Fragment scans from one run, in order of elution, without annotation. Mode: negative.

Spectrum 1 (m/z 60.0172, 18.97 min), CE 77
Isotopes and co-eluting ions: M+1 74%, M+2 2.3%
59.9854   2.0 / 60.0173   100.0

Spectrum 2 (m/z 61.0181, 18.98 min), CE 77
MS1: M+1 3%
60.9931   1.5 / 61.0181   100.0

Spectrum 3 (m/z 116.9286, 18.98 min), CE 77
61.0302   1.1 / 68.8634   1.1 / 73.6884   1.2 / 89.7006   1.2 /
99.9259   34.9 / 116.9287   100.0

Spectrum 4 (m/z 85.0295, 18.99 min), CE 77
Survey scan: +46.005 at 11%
43.0985   37.9 / 85.0297   100.0

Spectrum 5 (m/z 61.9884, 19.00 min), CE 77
45.9935   6.6 / 61.9885   100.0

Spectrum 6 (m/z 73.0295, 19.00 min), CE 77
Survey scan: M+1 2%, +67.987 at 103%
73.0296   100.0

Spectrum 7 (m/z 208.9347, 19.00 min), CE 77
78.7716   100.0 / 87.4814   96.8 / 129.9413   86.7 / 136.8961   77.2

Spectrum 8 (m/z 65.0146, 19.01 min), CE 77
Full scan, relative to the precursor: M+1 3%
58.0831   1.0 / 65.0146   100.0

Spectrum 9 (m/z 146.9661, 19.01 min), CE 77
42.9244   2.7 / 45.9936   3.6 / 56.9739   2.4 / 61.9884   100.0 /
81.9366   3.1

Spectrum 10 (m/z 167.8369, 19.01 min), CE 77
44.1729   5.4 / 52.0363   6.5 / 54.4393   6.8 / 57.1252   6.1 /
132.8681   100.0 / 167.8372   10.6

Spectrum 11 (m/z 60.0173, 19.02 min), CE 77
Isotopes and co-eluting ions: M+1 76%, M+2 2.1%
59.9855   1.4 / 60.0173   100.0

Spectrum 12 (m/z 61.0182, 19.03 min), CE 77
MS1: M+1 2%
60.9931   1.5 / 61.0181   100.0

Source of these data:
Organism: Escherichia coli
MS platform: Thermo Orbitrap Exploris 240
Dose: 4x MIC
Time: 0 h
Material: bacterial cell pellet
Strain: clinical isolate
Title: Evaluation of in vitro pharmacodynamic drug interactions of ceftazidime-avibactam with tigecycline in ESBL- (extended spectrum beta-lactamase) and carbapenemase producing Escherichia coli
